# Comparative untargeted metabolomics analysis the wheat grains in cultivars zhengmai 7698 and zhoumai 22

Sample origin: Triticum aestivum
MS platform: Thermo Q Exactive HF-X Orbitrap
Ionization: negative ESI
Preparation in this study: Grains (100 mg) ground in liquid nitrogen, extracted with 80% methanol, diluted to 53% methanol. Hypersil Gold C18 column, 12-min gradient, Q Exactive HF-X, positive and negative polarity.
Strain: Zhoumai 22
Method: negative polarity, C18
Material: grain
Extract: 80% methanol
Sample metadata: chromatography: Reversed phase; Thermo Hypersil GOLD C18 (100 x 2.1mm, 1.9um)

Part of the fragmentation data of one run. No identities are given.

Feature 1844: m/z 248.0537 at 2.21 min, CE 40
215.917	999
96.959	711
180.066	669
128.036	350
215.943	263
202.051	246
163.041	216
248.057	168
66.011	116
217.121	106

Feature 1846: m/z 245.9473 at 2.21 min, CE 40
103.920	999
75.078	872
57.032	838
89.002	804
196.090	797

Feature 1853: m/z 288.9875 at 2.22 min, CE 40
243.062	999
191.019	433
96.960	420
111.009	366
110.025	287
111.020	254
200.058	208
87.008	184
174.957	114
91.972	109

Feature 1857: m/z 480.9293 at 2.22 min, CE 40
217.040	999
480.936	308
250.928	260
158.939	250
376.925	171
301.006	168
300.974	142
81.941	117
193.036	113
198.007	113

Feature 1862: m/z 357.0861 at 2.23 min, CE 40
357.086	999
59.013	499
300.992	412
89.023	248
71.013	236
119.035	201
101.024	181
68.970	165
70.954	144
274.843	134

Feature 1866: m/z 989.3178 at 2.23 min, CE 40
215.003	999
214.976	866
300.990	546
773.175	208
846.828	181
499.161	170
867.196	162

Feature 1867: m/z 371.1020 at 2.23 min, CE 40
300.977	999
302.975	844
301.010	700
148.984	650
149.140	498
130.845	495
59.026	481

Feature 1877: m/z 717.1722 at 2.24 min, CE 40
300.980	999
710.498	324
87.009	310
469.859	251
232.114	201
439.714	187
168.145	172
54.059	163

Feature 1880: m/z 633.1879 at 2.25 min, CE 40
301.004	999
300.968	463
556.080	407
140.939	403
90.987	330

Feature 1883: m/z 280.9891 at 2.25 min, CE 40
87.008	999
213.001	549
176.978	501
127.002	467
280.990	434
194.990	238
234.984	226
126.989	204
151.000	177
176.904	168

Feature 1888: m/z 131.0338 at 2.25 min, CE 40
62.404	999
64.317	448
115.623	441
94.713	410
126.051	389

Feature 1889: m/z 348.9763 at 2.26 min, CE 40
300.989	999
87.008	754
280.991	547
176.978	372
302.974	328
148.984	304
213.003	282
234.985	274
244.909	252
96.960	203

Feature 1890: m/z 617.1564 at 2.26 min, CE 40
301.007	999
300.965	385
541.998	247
292.916	211
89.924	198
108.032	185

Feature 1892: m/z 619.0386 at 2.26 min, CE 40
221.629	999
221.608	990
300.971	958
163.528	558
62.468	519
268.481	518
301.033	516
52.799	483
268.558	479
301.009	460

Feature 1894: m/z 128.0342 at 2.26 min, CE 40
62.363	999
57.407	855
69.999	728
92.185	686
62.133	685
73.809	676
54.059	627

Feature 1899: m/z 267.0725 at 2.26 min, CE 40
267.072	999
135.031	377
151.027	207
113.024	182
94.994	180
183.028	159
89.912	156

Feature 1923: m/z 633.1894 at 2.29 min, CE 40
217.411	999
300.979	294
62.380	183
521.656	140
120.968	133
56.439	121
170.674	114
51.410	113

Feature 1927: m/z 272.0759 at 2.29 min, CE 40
128.036	999
204.090	958
143.046	554
89.066	364
240.151	348
130.118	310

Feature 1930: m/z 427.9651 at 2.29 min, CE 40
191.021	999
219.223	962
192.025	919
111.009	843
219.249	811
87.008	775
112.012	561
133.070	337

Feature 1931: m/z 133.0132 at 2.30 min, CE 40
62.377	999
97.879	776
59.860	676
77.283	670
89.560	662
117.757	635
66.352	628
59.157	626

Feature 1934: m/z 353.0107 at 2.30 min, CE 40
215.900	999
87.008	378
249.002	328
301.004	325
111.009	324
353.015	296
191.021	262
252.949	175
300.968	140
139.002	131

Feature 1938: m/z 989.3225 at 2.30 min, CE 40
300.982	999
301.041	337
921.878	258
710.331	226

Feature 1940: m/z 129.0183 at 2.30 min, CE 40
62.410	999
66.580	868
112.002	807
59.077	770
64.709	740
88.363	736
73.584	726
81.441	696
58.340	661

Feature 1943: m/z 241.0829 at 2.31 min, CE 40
215.069	999
241.084	974
215.096	887
150.916	340
173.082	265
168.927	191
170.962	191
79.870	170
120.997	159
54.017	152

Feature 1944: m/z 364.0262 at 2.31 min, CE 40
260.017	999
87.008	769
150.017	737
364.028	475
300.987	447
213.003	396
128.036	300
190.009	296
159.125	266
168.890	241

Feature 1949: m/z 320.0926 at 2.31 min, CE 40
300.984	999
215.761	844
157.140	642
178.101	594

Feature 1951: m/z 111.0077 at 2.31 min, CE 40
62.391	999
111.009	668
106.567	616

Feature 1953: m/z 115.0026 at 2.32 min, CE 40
62.367	999
92.518	749
96.429	740
90.641	660

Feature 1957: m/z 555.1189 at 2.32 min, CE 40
216.142	999
213.004	716
87.008	623
216.168	548
301.007	292
329.860	176
169.014	159
69.918	156
251.237	155
212.983	155

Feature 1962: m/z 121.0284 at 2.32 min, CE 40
121.028	999
62.423	121
108.247	77

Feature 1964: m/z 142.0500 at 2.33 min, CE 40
80.415	999
67.292	819
62.403	789

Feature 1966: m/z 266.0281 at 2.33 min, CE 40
215.217	999
134.046	962
128.034	902
150.043	304
115.004	287
266.030	179

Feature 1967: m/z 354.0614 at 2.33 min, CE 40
354.061	999
80.964	331
301.010	323
300.972	323
143.046	232
215.245	205
128.035	200

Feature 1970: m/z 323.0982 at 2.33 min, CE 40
301.007	999
78.958	675
323.101	566
197.868	284
96.969	270
54.026	263
155.841	253
164.993	252

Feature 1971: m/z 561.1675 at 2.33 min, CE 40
300.979	999
317.372	397
137.177	387
409.279	370
445.774	359
58.008	327

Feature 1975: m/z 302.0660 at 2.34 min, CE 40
128.035	999
242.081	771
59.038	562

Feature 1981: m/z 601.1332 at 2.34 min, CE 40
217.958	999
300.982	292
535.906	170
96.960	165
443.954	160
445.132	157

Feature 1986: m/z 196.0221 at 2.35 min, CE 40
128.034	999
196.023	26
160.843	24
168.016	22

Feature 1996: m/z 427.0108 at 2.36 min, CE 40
191.019	999
111.009	832
300.999	384
87.008	354
253.316	194
67.075	193
283.928	188
123.033	180

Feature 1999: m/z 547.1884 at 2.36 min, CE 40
547.187	999
300.982	572
151.062	433
89.024	203
247.143	199
233.963	198
247.019	166

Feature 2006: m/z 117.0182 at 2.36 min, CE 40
62.383	999
52.532	643
65.291	624
74.468	605
60.188	589

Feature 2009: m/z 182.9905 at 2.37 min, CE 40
115.003	999
71.013	385
137.021	116
168.006	97
124.015	86
139.060	43
94.917	35
115.040	32
139.041	31
182.991	25

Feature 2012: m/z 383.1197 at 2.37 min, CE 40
383.121	999
219.817	991
134.047	319
300.993	242
275.219	198
113.024	181

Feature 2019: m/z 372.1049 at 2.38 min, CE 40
128.034	999
300.998	123
223.847	37
111.149	35

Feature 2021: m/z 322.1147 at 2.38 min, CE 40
322.119	999
300.975	442
128.036	358
71.013	345
105.113	344
301.007	344
252.301	312
59.013	291

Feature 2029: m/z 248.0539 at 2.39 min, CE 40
96.959	999
180.066	679
128.035	528
201.961	159
248.057	131
202.050	103
119.050	89
163.041	89
78.959	52
141.138	48

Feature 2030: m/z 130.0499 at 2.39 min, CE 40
50.849	999
108.601	979
104.002	952
100.675	932
58.111	892
58.694	863
61.971	857

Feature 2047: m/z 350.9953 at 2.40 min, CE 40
301.002	999
246.987	889
351.000	647
87.008	576
214.932	446
60.061	434
74.035	408

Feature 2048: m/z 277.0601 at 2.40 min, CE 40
115.004	999
139.001	615
71.013	581

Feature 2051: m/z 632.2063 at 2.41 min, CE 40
300.987	999
128.035	688
52.924	413
59.955	399
53.004	367

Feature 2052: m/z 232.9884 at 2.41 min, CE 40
232.987	999
188.998	742
145.008	646
164.958	247
214.914	223
96.969	215
166.840	120
65.086	106
155.197	104

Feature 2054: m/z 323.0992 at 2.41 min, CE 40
78.958	999
323.100	931
300.982	911
96.969	603
109.136	488
79.106	484
59.013	422
83.929	415
57.018	395

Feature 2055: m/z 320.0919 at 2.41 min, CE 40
300.996	999
128.035	201
159.022	159
70.986	132

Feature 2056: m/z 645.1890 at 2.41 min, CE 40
217.047	999
300.977	172
627.509	170
308.866	154
106.053	143

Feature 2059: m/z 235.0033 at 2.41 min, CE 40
96.960	999
190.996	218
147.005	218
96.969	206
115.004	178
130.995	88
151.002	86
188.928	72
78.958	65
162.950	59

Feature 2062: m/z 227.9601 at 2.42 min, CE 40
183.970	999
137.965	92
102.860	91
160.063	84
96.026	77
74.023	68

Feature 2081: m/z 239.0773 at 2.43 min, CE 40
195.029	999
210.897	883
96.960	677
102.957	672
78.959	660
134.934	574
146.096	570
192.889	541
149.023	534
151.100	519

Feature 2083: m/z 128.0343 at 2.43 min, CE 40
94.997	999
56.321	982
100.507	945
62.239	940
111.193	889
62.298	839

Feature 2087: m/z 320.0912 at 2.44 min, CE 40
301.001	999
157.063	707
128.035	654
146.047	490
286.109	473
68.986	448

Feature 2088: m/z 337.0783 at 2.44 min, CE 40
300.990	999
268.963	743
200.973	661
174.018	546

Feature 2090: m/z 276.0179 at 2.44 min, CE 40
186.024	999
248.026	698
160.843	578
232.027	445
186.002	267

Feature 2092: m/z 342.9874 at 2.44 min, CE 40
89.024	999
299.000	825
300.977	658
111.020	638
208.967	519
186.971	504
275.008	492
139.002	491
113.024	437
101.023	386

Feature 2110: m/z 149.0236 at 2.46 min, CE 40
62.381	999
128.170	566
87.594	562
73.863	533

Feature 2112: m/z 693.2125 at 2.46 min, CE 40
300.982	999
251.311	164
237.893	163
298.255	153
456.499	149
202.933	144

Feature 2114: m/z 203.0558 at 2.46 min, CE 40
75.004	999
192.931	656
158.989	628
139.002	574
203.057	522
182.989	450
131.050	436
156.956	430
184.951	339
117.038	318

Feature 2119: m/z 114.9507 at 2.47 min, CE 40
75.912	999
84.237	986
108.647	906
53.825	869

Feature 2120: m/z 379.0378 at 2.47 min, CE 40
215.938	999
215.912	570
300.994	471
243.064	332
333.035	306
341.111	266

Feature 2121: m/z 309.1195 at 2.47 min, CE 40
309.115	999
301.007	348
146.083	310
213.748	302
300.966	212
59.013	170
71.013	124

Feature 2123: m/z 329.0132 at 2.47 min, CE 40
191.021	999
300.999	745
111.009	589
167.036	514
294.056	338
251.177	327
63.026	317
75.891	301
54.972	300

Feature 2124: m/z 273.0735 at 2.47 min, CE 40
136.985	999
204.973	504
71.013	126
115.004	78

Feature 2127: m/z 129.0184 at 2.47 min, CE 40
127.365	999
103.253	952
58.068	939
113.918	850

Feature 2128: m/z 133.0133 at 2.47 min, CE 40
62.377	999
56.643	861
72.035	732
78.842	709
80.566	661
82.703	660

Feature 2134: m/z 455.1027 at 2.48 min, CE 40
215.896	999
300.991	302
112.985	199
264.087	105
106.886	90

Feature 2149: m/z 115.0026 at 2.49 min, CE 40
62.346	999
99.830	623
88.105	590
65.661	580
60.653	559
93.547	537

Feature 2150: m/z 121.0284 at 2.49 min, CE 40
121.028	999
62.367	87
116.884	75

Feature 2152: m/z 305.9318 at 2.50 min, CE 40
61.987	999
143.047	280
98.001	224
301.005	176
128.035	170
272.093	153
254.079	128
126.950	88
112.040	70
87.940	69

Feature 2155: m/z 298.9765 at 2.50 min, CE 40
214.000	999
298.980	262
139.002	222
273.000	158
161.046	118
96.959	94
213.979	88
136.985	83
252.897	79
253.096	71

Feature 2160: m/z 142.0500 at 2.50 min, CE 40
84.945	999
131.016	983
127.109	950
85.963	899
135.964	857
65.917	848
62.895	825
133.970	778
66.057	776
72.061	769

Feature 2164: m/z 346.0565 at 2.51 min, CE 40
215.228	999
78.958	681
346.058	547
300.982	332
96.969	226
215.202	190
134.047	151
214.885	113
325.968	98
68.054	93

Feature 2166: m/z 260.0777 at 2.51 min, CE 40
221.842	999
180.066	854
128.036	499
119.051	480
199.010	470
223.843	466
260.078	260
130.087	231
79.957	164
242.258	162

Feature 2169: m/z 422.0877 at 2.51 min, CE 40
300.993	999
115.004	528
137.056	423
91.892	419

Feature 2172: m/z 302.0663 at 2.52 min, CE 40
217.072	999
201.960	189
99.925	178
136.986	157
204.122	142
181.902	136
142.051	124
78.959	120

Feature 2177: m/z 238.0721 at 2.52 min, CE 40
238.076	999
180.067	650
96.959	553
199.943	470
138.056	289
60.019	254
180.049	249
56.916	249
69.968	243

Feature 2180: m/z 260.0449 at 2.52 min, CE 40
221.841	999
180.066	739
119.050	640
223.842	613
199.009	528
128.036	517
216.955	328
130.087	262
79.957	219
127.854	184

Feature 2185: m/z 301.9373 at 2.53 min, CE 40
220.478	999
136.986	240
242.082	217
71.165	210
58.802	191
160.366	189
202.709	181
107.206	162

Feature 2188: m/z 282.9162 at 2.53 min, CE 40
126.949	999
150.043	959
151.026	697
170.939	648
236.966	399
268.042	357
133.015	354
194.162	346
71.013	277

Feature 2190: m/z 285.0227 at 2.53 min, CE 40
217.143	999
172.955	185
147.030	178
132.053	141
77.080	113
223.204	110

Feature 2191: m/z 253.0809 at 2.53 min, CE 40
115.003	999
71.013	290
136.987	46
253.085	41

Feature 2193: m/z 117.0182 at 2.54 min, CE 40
62.407	999
98.460	740
73.028	659
110.361	655
50.340	550

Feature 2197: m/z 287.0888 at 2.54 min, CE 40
217.254	999
241.086	444
198.971	281
260.774	153
117.019	150
157.077	143
107.072	133
173.226	126
122.937	113

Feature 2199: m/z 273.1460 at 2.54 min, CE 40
136.985	999
204.973	659
133.014	113
71.013	103
227.071	89
86.970	75
220.974	67
133.054	65
115.004	51

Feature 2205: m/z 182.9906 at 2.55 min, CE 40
115.002	999
71.013	358
168.006	35
124.015	25
136.985	22
137.021	20

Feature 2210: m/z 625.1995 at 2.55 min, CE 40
216.934	999
301.005	242
216.960	211
300.974	199
413.240	169
189.858	138
74.095	135

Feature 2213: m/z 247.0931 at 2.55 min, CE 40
88.040	999
247.096	801
200.973	702
218.931	642
115.087	618
172.977	539
200.921	444
54.972	423
217.270	407
158.047	386

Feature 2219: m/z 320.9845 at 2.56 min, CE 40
115.004	999
174.957	817
252.998	472
300.974	428
112.984	268
160.910	235
129.171	233
55.911	217

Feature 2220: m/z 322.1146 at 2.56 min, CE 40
300.990	999
322.118	824
144.021	569
71.035	490

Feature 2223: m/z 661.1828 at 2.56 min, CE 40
216.459	999
301.007	221
62.388	188
300.972	135
159.939	116
117.300	109
107.520	101
85.134	96

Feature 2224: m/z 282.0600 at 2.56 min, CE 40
150.041	999
117.018	278
133.017	196
73.029	83
169.965	62
175.004	57
62.949	54

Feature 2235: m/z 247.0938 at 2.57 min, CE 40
88.040	999
247.096	716
200.973	562
115.087	513
217.271	459
218.928	368
200.923	335
118.022	303

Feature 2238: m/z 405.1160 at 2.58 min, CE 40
111.020	999
300.979	473
159.152	360
97.083	347
301.012	308

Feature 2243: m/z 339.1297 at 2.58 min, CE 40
339.130	999
300.999	527
59.013	311
159.032	244
270.970	231
89.024	228
203.082	225
191.815	210
118.853	192

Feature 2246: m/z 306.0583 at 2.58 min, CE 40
98.001	999
61.988	993
215.988	766
143.047	733
128.035	449
215.938	413
272.093	389
126.949	359
160.008	340

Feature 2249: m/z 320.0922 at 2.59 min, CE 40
128.036	999
300.994	916
157.063	756
320.096	539
286.107	534
79.105	423

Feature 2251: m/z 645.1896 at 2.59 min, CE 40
300.996	999
69.884	393
590.294	357
102.127	344

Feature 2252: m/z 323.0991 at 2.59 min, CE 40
78.958	999
300.983	959
323.099	731
117.019	519

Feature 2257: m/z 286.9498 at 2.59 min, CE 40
241.086	999
117.019	627
198.972	541
286.953	437
196.999	346
279.715	336
140.832	332
54.068	326

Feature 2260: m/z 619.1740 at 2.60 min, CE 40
300.989	999
516.017	569
350.914	527
338.771	489
539.892	468
186.187	451
328.096	450

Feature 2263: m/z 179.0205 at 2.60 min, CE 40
134.987	999
90.997	373
179.020	203
150.953	125
92.995	98
71.013	92
59.013	86
136.015	82
89.023	65
161.047	54

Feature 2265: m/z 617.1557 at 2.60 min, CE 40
217.845	999
300.997	305
430.681	205
255.965	202
155.916	183

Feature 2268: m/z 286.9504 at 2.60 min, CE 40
198.973	999
241.086	942
241.060	350
149.161	304

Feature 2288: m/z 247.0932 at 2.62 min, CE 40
247.097	999
88.040	524
198.962	387
50.024	360
122.936	342
50.976	322

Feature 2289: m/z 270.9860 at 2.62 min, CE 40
172.978	999
202.980	994
158.990	981
117.020	881
201.010	733
114.997	586
133.014	566
254.097	469
180.923	410
204.912	379

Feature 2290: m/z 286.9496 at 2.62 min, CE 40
241.086	999
198.971	438
117.020	373
173.058	253
94.915	249

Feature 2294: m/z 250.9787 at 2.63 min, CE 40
115.003	999
217.045	663
182.992	441
71.012	358
250.981	267
160.984	206
183.029	179
160.911	132
136.986	125
129.004	117

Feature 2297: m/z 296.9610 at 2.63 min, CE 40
136.986	999
296.962	754
182.979	501
196.956	421
241.234	368
108.062	337
63.096	303

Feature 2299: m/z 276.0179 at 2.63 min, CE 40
215.773	999
160.841	692
186.024	372
248.026	264
164.035	169
232.025	168
151.889	90

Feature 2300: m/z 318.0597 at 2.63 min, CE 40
115.004	999
215.761	995
221.845	756
300.987	508
180.068	408
128.036	301
51.987	279

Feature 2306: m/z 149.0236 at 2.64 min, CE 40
137.938	999
138.165	800
104.951	739
57.021	732
